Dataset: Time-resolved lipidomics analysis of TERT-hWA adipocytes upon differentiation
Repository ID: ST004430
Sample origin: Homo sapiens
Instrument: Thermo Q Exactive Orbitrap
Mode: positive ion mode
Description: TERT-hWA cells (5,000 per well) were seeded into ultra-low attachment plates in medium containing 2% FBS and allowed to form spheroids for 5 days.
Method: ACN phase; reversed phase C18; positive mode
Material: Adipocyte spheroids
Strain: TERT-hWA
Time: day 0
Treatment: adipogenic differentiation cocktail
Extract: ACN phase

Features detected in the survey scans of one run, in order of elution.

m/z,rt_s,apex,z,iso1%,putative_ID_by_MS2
342.869,46,1.1e7,-,-,
352.897,46,1.1e7,-,-,
410.856,46,8.6e6,-,-,
400.827,46,8.5e6,-,-,
274.881,46,8.1e6,-,-,
284.910,46,7.8e6,-,-,
344.866,46,7.4e6,-,-,
420.885,46,6.8e6,-,-,
412.853,46,5.9e6,-,-,
261.131,46,5.5e6,-,-,
478.844,46,4.6e6,-,-,
305.157,46,3.4e6,-,-,
354.894,46,3.4e6,-,-,
488.873,46,3.1e6,-,-,
480.841,46,3.0e6,-,-,
404.821,46,2.4e6,-,-,
286.907,46,2.4e6,-,-,
546.831,46,2.3e6,-,-,
422.882,46,2.3e6,-,-,
548.828,46,1.4e6,-,-,
490.869,46,1.2e6,-,-,
614.819,46,1.0e6,-,-,
310.222,46,7.1e5,-,-,
279.177,46,5.0e5,-,-,
292.212,46,4.1e5,-,-,
362.926,48,5.6e6,1,6,
294.939,48,5.6e6,-,-,
430.914,48,3.4e6,-,-,
498.902,48,1.3e6,-,-,
556.860,48,1.2e6,-,-,
344.228,48,1.0e6,-,-,
300.202,48,1.0e6,-,-,
371.101,48,8.5e5,-,-,
388.254,48,8.4e5,-,-,
624.847,48,7.5e5,-,-,
432.281,48,7.0e5,-,-,
256.176,48,6.9e5,-,-,
566.889,48,6.5e5,-,-,
305.138,48,5.1e5,-,-,
283.175,48,4.2e5,-,-,
268.191,48,3.7e5,-,-,
287.128,48,3.3e5,-,-,
321.131,51,4.5e6,1,16,
299.149,51,2.4e6,-,-,C15H23O6+
316.176,51,1.0e6,-,-,
337.105,51,9.1e5,-,-,
289.162,51,8.8e5,-,-,
421.242,51,5.8e5,-,-,
301.141,51,5.5e5,1,21,
284.207,51,5.0e5,-,-,
283.152,51,5.0e5,-,-,
347.127,51,4.3e5,-,-,
259.133,51,4.1e5,-,-,
259.152,51,3.9e5,-,-,
416.286,51,3.7e5,-,-,
335.125,51,3.5e5,-,-,
303.178,51,3.2e5,-,-,
386.275,51,2.8e5,-,-,
264.145,51,2.7e5,-,-,
402.270,51,2.7e5,-,-,
255.121,51,2.6e5,-,-,
251.126,51,2.4e5,-,-,
351.100,51,2.2e5,-,-,
457.278,51,2.2e5,-,-,
253.141,51,1.7e5,-,-,
273.168,54,3.0e6,1,12,
267.157,54,1.8e6,-,-,
251.186,54,1.3e6,1,13,C12H27O5+
299.110,54,1.2e6,-,-,
269.136,54,1.2e6,-,-,
255.157,54,9.7e5,-,-,
331.209,54,7.7e5,-,-,
257.136,54,6.5e5,-,-,
268.212,54,5.1e5,-,-,
344.207,54,4.3e5,-,-,
252.217,54,4.2e5,-,-,
309.227,54,3.6e5,-,-,
315.178,54,3.2e5,-,-,
384.296,54,3.0e5,-,-,
277.128,54,2.7e5,-,-,
326.254,54,2.7e5,-,-,
315.084,54,2.5e5,-,-,
293.173,54,2.1e5,-,-,
271.152,54,1.8e5,-,-,
365.301,54,1.7e5,-,-,
451.165,56,3.5e6,1,20,
468.192,56,3.3e6,1,21,
261.110,56,1.8e6,-,-,
473.147,56,1.6e6,-,-,
496.223,56,5.2e5,-,-,
466.176,56,4.4e5,-,-,
279.093,59,6.2e5,-,-,
379.246,59,6.0e5,-,-,C20H36NaO5+
377.230,59,1.9e5,-,-,
277.178,62,6.9e5,-,-,
299.183,62,3.0e5,-,-,
437.194,64,1.2e7,1,27,
453.168,64,1.1e7,1,26,
327.008,64,1.2e6,1,10,
318.191,64,8.9e5,-,-,C15H28NO6+
